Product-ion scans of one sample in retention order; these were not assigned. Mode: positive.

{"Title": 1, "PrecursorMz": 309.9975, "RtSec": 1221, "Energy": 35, "peakList": [[175.051,4],[177.144,6],[201.977,13],[203.115,5],[203.999,21],[208.095,7],[209.170,8],[210.156,5],[211.154,4],[240.026,4],[243.957,32],[245.047,23],[246.047,60],[247.056,19],[265.927,4],[267.036,10],[267.952,60],[268.938,6],[280.018,6],[281.013,15],[282.095,100],[283.112,14]]}

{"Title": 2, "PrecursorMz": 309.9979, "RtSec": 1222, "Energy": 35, "peakList": [[175.062,3],[177.140,7],[202.010,12],[202.992,4],[203.973,20],[208.103,6],[209.083,11],[210.075,7],[211.098,4],[240.039,4],[244.078,41],[245.064,19],[246.074,66],[247.060,18],[265.895,3],[267.087,12],[267.930,62],[269.012,5],[279.977,6],[280.988,12],[281.954,100],[283.049,12]]}

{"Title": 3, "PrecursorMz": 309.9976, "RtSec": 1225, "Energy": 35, "peakList": [[175.059,5],[177.095,8],[202.102,16],[203.108,4],[203.983,22],[208.047,6],[209.026,10],[210.091,5],[211.039,3],[239.973,4],[244.113,40],[245.068,22],[246.037,63],[247.122,18],[265.992,5],[267.012,9],[267.907,64],[269.027,5],[280.086,7],[280.978,13],[281.984,100],[283.085,11]]}

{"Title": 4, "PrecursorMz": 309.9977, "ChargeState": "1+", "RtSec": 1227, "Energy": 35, "peakList": [[175.091,5],[177.061,6],[202.085,12],[203.049,6],[204.092,21],[208.139,8],[209.082,10],[210.124,5],[211.229,4],[239.967,4],[244.042,36],[245.043,27],[246.012,69],[247.041,17],[265.981,5],[266.991,9],[267.942,65],[268.960,7],[280.086,8],[281.184,16],[282.026,100],[283.146,15]]}

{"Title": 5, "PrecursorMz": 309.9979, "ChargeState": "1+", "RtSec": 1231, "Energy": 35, "peakList": [[174.904,6],[177.089,8],[201.970,13],[203.079,5],[204.032,23],[208.084,9],[209.198,11],[210.246,5],[211.192,5],[240.076,5],[244.003,36],[245.053,23],[246.064,64],[247.161,19],[266.022,5],[266.954,8],[267.989,69],[269.039,7],[279.972,5],[280.975,15],[281.971,100],[283.101,15]]}

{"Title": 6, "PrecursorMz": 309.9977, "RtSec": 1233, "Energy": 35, "peakList": [[175.060,4],[177.035,9],[202.019,14],[203.127,4],[203.996,21],[208.110,7],[209.146,7],[210.133,5],[211.246,5],[224.957,3],[240.022,4],[244.042,33],[245.042,21],[246.044,63],[247.092,16],[267.161,10],[267.933,61],[269.081,5],[280.028,4],[281.024,17],[282.013,100],[282.992,10]]}

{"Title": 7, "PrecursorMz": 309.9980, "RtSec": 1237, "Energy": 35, "peakList": [[174.962,7],[177.078,5],[202.074,15],[203.172,5],[204.102,26],[208.055,8],[209.104,11],[210.150,5],[211.192,4],[240.027,4],[244.060,39],[245.046,20],[246.081,66],[247.172,15],[265.956,5],[267.147,9],[267.919,64],[268.919,5],[279.971,11],[280.982,15],[281.947,100],[282.979,8]]}

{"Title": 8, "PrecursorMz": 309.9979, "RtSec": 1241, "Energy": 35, "peakList": [[175.130,5],[177.143,7],[180.182,3],[202.020,14],[203.008,3],[204.072,22],[208.103,6],[209.090,10],[210.117,6],[211.094,3],[244.072,49],[245.082,17],[246.077,62],[247.082,16],[265.918,5],[266.939,7],[267.929,61],[268.967,5],[280.023,15],[280.994,12],[281.959,100],[283.094,12]]}

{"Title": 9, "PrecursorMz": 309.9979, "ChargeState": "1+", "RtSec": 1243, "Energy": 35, "peakList": [[175.064,4],[177.104,8],[180.134,3],[202.008,17],[203.120,6],[204.018,21],[208.066,6],[209.148,12],[210.065,7],[211.127,5],[240.054,5],[244.041,39],[245.165,30],[246.087,75],[247.169,20],[265.972,3],[267.154,10],[267.923,69],[269.029,8],[281.175,23],[282.044,100],[283.051,14]]}

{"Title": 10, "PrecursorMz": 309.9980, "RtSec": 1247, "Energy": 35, "peakList": [[175.018,4],[176.982,7],[180.087,3],[202.101,12],[202.980,4],[204.045,18],[208.161,8],[209.178,7],[210.172,4],[240.068,4],[243.994,32],[245.032,20],[246.055,54],[247.143,18],[266.065,3],[267.053,7],[267.971,62],[268.976,5],[280.080,7],[281.019,12],[282.012,100],[282.997,12]]}

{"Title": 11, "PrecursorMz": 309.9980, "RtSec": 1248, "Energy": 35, "peakList": [[175.074,4],[176.987,8],[180.184,3],[202.004,13],[203.165,6],[204.058,22],[204.995,3],[208.124,6],[209.163,11],[210.082,5],[211.150,4],[244.028,37],[245.046,21],[246.004,65],[247.034,18],[267.069,9],[268.046,68],[269.027,6],[280.034,4],[281.051,13],[282.012,100],[283.083,14]]}

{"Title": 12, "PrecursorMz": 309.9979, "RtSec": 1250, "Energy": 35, "peakList": [[174.995,5],[177.120,8],[180.056,4],[202.029,12],[203.131,6],[204.079,22],[208.195,5],[209.188,11],[210.157,6],[211.096,4],[244.082,39],[245.075,22],[246.012,68],[247.031,19],[266.020,4],[267.064,7],[267.912,60],[269.000,4],[280.027,7],[281.202,20],[282.004,100],[283.020,12]]}

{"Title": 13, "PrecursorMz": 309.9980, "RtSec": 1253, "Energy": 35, "peakList": [[175.089,5],[177.155,7],[180.148,3],[202.043,14],[203.176,5],[204.002,24],[205.024,3],[208.121,5],[209.019,9],[210.026,4],[211.028,6],[240.111,3],[244.033,36],[245.059,21],[246.033,69],[247.051,16],[267.808,63],[268.911,7],[279.966,6],[281.193,19],[282.002,100],[283.145,13]]}

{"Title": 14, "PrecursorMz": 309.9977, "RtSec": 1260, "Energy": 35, "peakList": [[175.140,6],[177.155,10],[202.002,14],[203.033,4],[204.096,22],[208.191,7],[209.088,8],[210.099,5],[211.199,4],[240.071,3],[244.071,39],[245.183,23],[246.080,63],[247.140,17],[265.972,4],[266.975,7],[267.928,63],[269.043,7],[279.975,5],[281.184,19],[282.003,100],[283.095,14]]}

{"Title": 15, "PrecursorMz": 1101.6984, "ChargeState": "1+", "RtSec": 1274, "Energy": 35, "peakList": [[339.309,7],[391.280,4],[485.319,15],[486.234,9],[504.225,3],[607.331,12],[632.358,4],[647.314,19],[648.416,7],[665.215,100],[666.322,27],[745.227,4],[834.439,3],[859.481,5],[891.689,7],[892.502,14],[970.377,3],[988.508,3],[1043.499,36],[1044.465,9],[1083.605,20],[1084.671,14]]}

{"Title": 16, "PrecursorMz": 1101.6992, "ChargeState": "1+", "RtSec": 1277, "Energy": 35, "peakList": [[339.215,6],[485.321,13],[486.257,10],[504.342,3],[536.223,4],[598.400,4],[607.246,8],[632.367,4],[647.266,24],[648.298,7],[665.212,100],[666.347,27],[745.380,3],[834.349,4],[891.415,5],[892.359,14],[970.526,3],[988.385,4],[1043.365,29],[1044.482,10],[1083.496,24],[1084.565,11]]}

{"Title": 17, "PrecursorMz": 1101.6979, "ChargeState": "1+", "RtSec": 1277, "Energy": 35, "peakList": [[339.116,5],[391.245,3],[485.257,12],[486.328,9],[504.136,3],[514.310,3],[607.334,7],[632.374,5],[647.237,22],[648.265,4],[665.262,100],[666.205,25],[834.482,3],[859.067,4],[874.471,3],[891.486,8],[892.493,13],[971.636,3],[1043.411,31],[1044.464,11],[1083.567,18],[1084.685,8]]}

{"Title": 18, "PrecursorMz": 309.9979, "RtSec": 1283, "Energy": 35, "peakList": [[175.112,5],[177.077,8],[202.002,15],[202.994,3],[204.054,26],[209.143,7],[210.045,4],[211.128,4],[225.091,3],[240.083,3],[244.055,31],[245.026,17],[245.994,67],[247.114,14],[265.892,4],[267.115,8],[267.961,57],[268.940,5],[279.936,5],[281.132,17],[281.987,100],[283.025,13]]}

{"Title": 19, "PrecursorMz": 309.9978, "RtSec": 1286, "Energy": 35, "peakList": [[175.157,4],[177.087,8],[201.976,16],[203.117,4],[204.035,18],[208.063,6],[209.214,7],[210.097,6],[211.042,3],[240.115,4],[244.055,39],[245.069,19],[246.056,62],[247.149,19],[267.110,10],[267.953,55],[269.056,5],[279.993,5],[280.976,14],[281.979,100],[283.092,9],[288.991,6]]}

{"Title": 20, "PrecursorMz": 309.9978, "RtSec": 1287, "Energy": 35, "peakList": [[175.019,5],[177.089,6],[201.990,17],[203.154,5],[204.083,18],[208.161,6],[209.117,8],[210.065,4],[224.979,4],[239.976,4],[244.021,34],[245.047,25],[246.070,61],[247.121,18],[266.981,7],[267.920,63],[268.994,8],[280.218,6],[281.184,16],[281.994,100],[283.017,10],[289.159,11]]}

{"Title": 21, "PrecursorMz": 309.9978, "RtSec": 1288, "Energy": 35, "peakList": [[174.986,5],[177.116,7],[202.085,15],[203.032,4],[203.972,20],[208.090,6],[209.108,11],[210.111,4],[211.093,4],[240.040,6],[244.071,38],[245.052,19],[246.034,63],[247.139,18],[265.900,3],[267.250,15],[267.985,58],[268.963,6],[281.184,16],[282.042,100],[283.135,12],[289.078,9]]}

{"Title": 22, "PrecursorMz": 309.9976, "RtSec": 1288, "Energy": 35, "peakList": [[175.062,6],[177.057,8],[180.035,4],[202.042,12],[203.066,4],[204.027,20],[208.052,7],[209.109,8],[210.169,5],[244.049,36],[245.080,23],[246.041,61],[247.053,18],[266.905,8],[267.937,62],[269.051,6],[280.038,4],[281.016,17],[281.993,100],[283.143,11],[289.010,13],[289.730,5]]}

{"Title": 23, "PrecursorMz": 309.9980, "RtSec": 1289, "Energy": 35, "peakList": [[175.025,3],[177.149,7],[202.076,12],[204.065,21],[208.170,4],[209.131,9],[210.160,6],[211.205,4],[224.991,4],[240.080,5],[243.971,32],[244.965,20],[245.968,64],[247.131,17],[266.977,8],[267.966,61],[269.022,6],[281.137,18],[282.004,100],[283.099,12],[289.031,12],[289.717,4]]}

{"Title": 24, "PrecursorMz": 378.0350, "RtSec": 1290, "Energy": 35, "peakList": [[308.023,15],[309.166,21],[309.998,100],[310.951,11]]}

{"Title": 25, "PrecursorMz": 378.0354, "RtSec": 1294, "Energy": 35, "peakList": [[308.065,10],[309.250,20],[309.991,100],[310.962,11]]}

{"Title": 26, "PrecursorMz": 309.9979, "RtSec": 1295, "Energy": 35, "peakList": [[175.088,4],[177.030,6],[201.988,12],[204.097,19],[208.230,9],[209.110,8],[210.139,4],[211.178,4],[218.075,3],[244.037,37],[245.079,21],[246.072,64],[247.164,17],[265.972,4],[267.135,8],[267.921,58],[269.072,6],[279.972,5],[281.017,14],[282.001,100],[283.102,9],[289.218,4]]}

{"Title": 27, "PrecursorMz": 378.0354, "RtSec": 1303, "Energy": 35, "peakList": [[308.014,4],[309.196,22],[309.998,100],[311.008,12]]}

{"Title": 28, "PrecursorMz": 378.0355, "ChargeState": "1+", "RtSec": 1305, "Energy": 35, "peakList": [[308.022,6],[309.174,20],[310.018,100],[310.967,12]]}

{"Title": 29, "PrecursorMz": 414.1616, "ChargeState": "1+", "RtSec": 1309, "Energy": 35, "peakList": [[184.139,7],[202.229,5],[252.080,100],[380.999,29]]}

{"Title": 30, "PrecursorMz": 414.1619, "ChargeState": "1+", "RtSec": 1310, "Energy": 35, "peakList": [[184.117,7],[202.193,4],[252.056,100],[381.199,22]]}

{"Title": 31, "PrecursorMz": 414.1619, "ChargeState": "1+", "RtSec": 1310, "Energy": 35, "peakList": [[184.137,6],[202.179,5],[252.075,100],[381.046,25]]}

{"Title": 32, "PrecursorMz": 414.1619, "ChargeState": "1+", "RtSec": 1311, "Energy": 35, "peakList": [[184.121,6],[202.185,5],[252.078,100],[381.135,22]]}

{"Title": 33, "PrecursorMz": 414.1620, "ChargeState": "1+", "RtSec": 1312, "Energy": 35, "peakList": [[184.125,6],[202.208,5],[252.057,100],[381.091,25]]}

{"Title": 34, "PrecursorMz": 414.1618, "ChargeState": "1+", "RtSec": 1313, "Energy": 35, "peakList": [[184.227,6],[202.240,4],[252.062,100],[381.037,25]]}

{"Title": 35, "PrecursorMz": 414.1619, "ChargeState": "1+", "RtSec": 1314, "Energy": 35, "peakList": [[184.161,7],[202.147,5],[252.082,100],[380.972,26]]}

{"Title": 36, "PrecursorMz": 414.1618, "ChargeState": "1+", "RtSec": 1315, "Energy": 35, "peakList": [[184.174,7],[202.153,5],[252.097,100],[381.022,26]]}

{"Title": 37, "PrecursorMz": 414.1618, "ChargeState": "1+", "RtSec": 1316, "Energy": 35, "peakList": [[184.112,6],[202.191,5],[252.087,100],[381.033,25]]}

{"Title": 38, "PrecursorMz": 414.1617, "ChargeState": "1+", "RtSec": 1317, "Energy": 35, "peakList": [[184.129,6],[202.132,5],[252.190,100],[380.403,2],[381.047,24]]}

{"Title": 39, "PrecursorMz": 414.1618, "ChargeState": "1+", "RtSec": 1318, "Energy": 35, "peakList": [[184.144,6],[252.153,100],[381.098,27]]}

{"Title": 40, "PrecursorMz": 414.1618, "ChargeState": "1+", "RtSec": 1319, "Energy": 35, "peakList": [[184.159,6],[202.271,5],[252.172,100],[380.989,27]]}

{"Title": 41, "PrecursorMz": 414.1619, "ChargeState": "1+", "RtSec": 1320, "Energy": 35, "peakList": [[184.137,6],[202.194,5],[252.054,100],[381.189,24]]}

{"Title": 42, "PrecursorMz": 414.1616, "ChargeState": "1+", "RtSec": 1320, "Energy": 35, "peakList": [[184.139,5],[202.164,5],[252.065,100],[381.026,26]]}

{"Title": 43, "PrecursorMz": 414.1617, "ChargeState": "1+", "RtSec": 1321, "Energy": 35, "peakList": [[184.161,6],[202.136,5],[252.094,100],[380.985,26]]}

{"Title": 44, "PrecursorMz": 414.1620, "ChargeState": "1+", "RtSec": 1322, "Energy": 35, "peakList": [[202.178,5],[252.196,100],[381.014,26]]}

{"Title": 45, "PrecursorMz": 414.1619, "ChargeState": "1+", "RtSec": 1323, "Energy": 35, "peakList": [[184.159,6],[202.158,5],[252.106,100],[381.066,28]]}

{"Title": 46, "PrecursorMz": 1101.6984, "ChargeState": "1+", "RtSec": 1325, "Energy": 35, "peakList": [[339.189,6],[485.272,11],[486.200,10],[504.249,4],[598.120,3],[607.311,10],[608.328,3],[632.387,4],[647.280,21],[648.091,4],[665.212,100],[666.362,28],[745.293,3],[834.304,3],[859.271,3],[891.355,7],[892.328,10],[988.386,4],[1043.406,34],[1044.396,8],[1083.510,20],[1084.619,9]]}

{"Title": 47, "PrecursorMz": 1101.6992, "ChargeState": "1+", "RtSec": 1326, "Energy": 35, "peakList": [[339.297,4],[372.233,3],[485.261,12],[486.278,8],[504.202,7],[598.375,3],[607.227,9],[608.379,4],[632.301,7],[647.263,20],[648.347,6],[665.263,100],[666.326,31],[834.336,6],[859.357,5],[891.540,5],[892.400,9],[893.270,3],[1043.380,35],[1044.467,7],[1083.530,21],[1084.533,14]]}

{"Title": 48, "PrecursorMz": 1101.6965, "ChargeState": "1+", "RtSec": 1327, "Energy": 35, "peakList": [[339.211,7],[485.293,11],[486.292,9],[504.222,4],[514.307,4],[536.227,4],[607.256,9],[608.309,4],[632.400,6],[647.244,22],[648.386,7],[665.248,100],[666.331,28],[834.120,7],[891.647,4],[892.393,13],[893.300,3],[1043.381,37],[1044.618,9],[1074.114,4],[1083.544,21],[1084.682,14]]}

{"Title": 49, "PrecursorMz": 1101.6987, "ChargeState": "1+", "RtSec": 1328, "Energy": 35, "peakList": [[339.120,5],[485.215,12],[486.275,11],[504.343,4],[536.259,3],[607.212,9],[608.339,3],[632.226,3],[647.193,20],[648.284,4],[665.289,100],[666.358,29],[745.254,4],[834.454,5],[859.556,4],[891.354,3],[892.273,14],[1018.120,3],[1043.338,34],[1044.577,8],[1083.554,24],[1084.706,11]]}

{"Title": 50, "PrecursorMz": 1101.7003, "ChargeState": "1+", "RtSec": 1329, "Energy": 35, "peakList": [[339.230,6],[485.257,12],[486.227,7],[504.372,3],[536.226,4],[607.387,10],[608.384,3],[647.247,21],[648.277,7],[665.276,100],[666.359,24],[746.202,4],[834.106,4],[859.375,4],[891.639,7],[892.385,11],[988.512,4],[1043.443,34],[1044.482,10],[1045.715,6],[1083.576,22],[1084.698,14]]}

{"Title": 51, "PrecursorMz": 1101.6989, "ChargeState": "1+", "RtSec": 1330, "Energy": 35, "peakList": [[339.189,5],[485.253,9],[486.142,9],[504.179,4],[536.474,3],[598.260,3],[607.209,7],[632.348,4],[647.258,21],[648.333,8],[665.240,100],[666.213,27],[834.161,6],[859.331,5],[874.220,3],[891.486,6],[892.360,11],[893.463,3],[1043.373,32],[1044.431,10],[1083.505,26],[1084.577,11]]}

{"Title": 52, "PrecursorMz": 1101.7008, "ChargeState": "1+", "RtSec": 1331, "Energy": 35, "peakList": [[339.196,5],[485.278,16],[486.153,9],[536.259,3],[607.302,9],[608.371,3],[632.305,5],[647.229,22],[648.219,9],[665.234,100],[666.372,30],[745.439,4],[834.384,5],[891.690,8],[892.414,13],[893.491,4],[970.575,3],[1043.363,31],[1044.258,6],[1063.686,5],[1083.548,25],[1084.661,9]]}

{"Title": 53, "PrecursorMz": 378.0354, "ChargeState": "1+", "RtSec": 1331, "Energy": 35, "peakList": [[307.932,8],[309.221,25],[310.000,100],[310.986,12]]}

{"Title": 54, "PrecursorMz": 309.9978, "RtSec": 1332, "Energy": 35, "peakList": [[174.987,5],[177.021,10],[202.056,15],[203.146,6],[203.998,22],[208.125,6],[209.121,11],[210.174,6],[211.096,5],[218.131,3],[244.056,43],[245.152,28],[246.123,69],[247.140,18],[265.850,4],[266.982,8],[267.889,64],[269.056,6],[280.099,13],[281.207,21],[281.997,100],[283.084,14]]}

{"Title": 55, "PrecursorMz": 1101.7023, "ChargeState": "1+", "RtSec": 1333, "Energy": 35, "peakList": [[339.269,6],[391.252,6],[485.337,13],[486.245,9],[504.369,3],[514.308,5],[535.820,3],[607.228,11],[632.373,4],[647.314,27],[648.294,9],[665.205,100],[666.239,27],[834.316,7],[891.219,5],[892.350,12],[988.334,3],[1041.849,4],[1043.415,36],[1044.534,11],[1083.672,25],[1084.670,8]]}

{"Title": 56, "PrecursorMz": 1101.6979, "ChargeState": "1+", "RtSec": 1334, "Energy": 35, "peakList": [[339.306,8],[485.312,17],[486.328,11],[514.351,3],[536.124,5],[607.391,10],[608.421,3],[632.307,3],[647.263,21],[648.208,6],[665.238,100],[666.232,31],[745.028,3],[834.093,3],[859.620,5],[891.644,5],[892.371,13],[1043.414,33],[1044.549,9],[1063.704,3],[1083.614,22],[1084.511,11]]}

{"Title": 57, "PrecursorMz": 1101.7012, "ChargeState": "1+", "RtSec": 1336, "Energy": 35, "peakList": [[339.117,5],[391.273,4],[485.303,13],[486.326,12],[504.256,4],[514.273,3],[607.282,8],[632.187,3],[647.297,24],[648.340,4],[665.232,100],[666.209,37],[745.286,3],[834.246,6],[859.381,3],[891.532,6],[892.379,10],[1043.403,32],[1044.402,12],[1074.182,5],[1083.516,26],[1084.591,16]]}

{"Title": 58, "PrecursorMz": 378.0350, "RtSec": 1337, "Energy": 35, "peakList": [[308.028,7],[309.196,19],[310.026,100],[311.010,13]]}

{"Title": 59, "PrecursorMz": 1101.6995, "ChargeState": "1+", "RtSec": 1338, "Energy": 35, "peakList": [[339.240,5],[485.291,15],[486.336,10],[504.227,4],[536.287,3],[607.380,10],[608.305,3],[632.213,5],[647.294,23],[648.262,6],[665.270,100],[666.297,28],[745.316,3],[891.382,5],[892.339,9],[893.312,3],[988.376,4],[1043.403,31],[1044.422,6],[1062.166,3],[1083.608,28],[1084.669,11]]}

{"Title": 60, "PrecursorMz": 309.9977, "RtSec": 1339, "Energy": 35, "peakList": [[175.070,4],[177.007,6],[202.007,13],[203.175,4],[203.984,18],[205.065,3],[209.157,8],[210.129,5],[211.132,4],[240.076,4],[244.045,34],[245.077,20],[246.017,59],[247.087,17],[266.051,3],[267.262,8],[267.986,61],[269.005,5],[280.055,3],[281.069,15],[282.101,100],[283.045,11]]}

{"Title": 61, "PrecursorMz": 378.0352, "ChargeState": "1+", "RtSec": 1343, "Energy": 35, "peakList": [[307.975,10],[309.210,24],[310.032,100],[310.989,12],[333.124,2]]}

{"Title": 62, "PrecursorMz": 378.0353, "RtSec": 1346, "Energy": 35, "peakList": [[307.975,12],[309.212,23],[310.007,100],[311.006,13]]}

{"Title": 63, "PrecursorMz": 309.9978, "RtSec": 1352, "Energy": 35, "peakList": [[174.983,5],[177.046,6],[201.949,13],[204.069,21],[208.122,6],[209.164,10],[210.132,6],[240.059,4],[244.020,32],[245.013,22],[246.019,69],[247.111,14],[265.944,5],[266.949,7],[267.977,69],[268.986,6],[280.118,9],[281.003,12],[282.003,100],[282.992,13],[291.126,38],[292.165,7]]}

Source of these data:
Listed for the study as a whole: Arabidopsis thaliana, blank sample
Instrument: LTQ-FT (Thermo Fisher Scientific)
Run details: organism: Arabidopsis thaliana; tissue: leaf; genotype: wild-type; ecotype: Col-0
Project: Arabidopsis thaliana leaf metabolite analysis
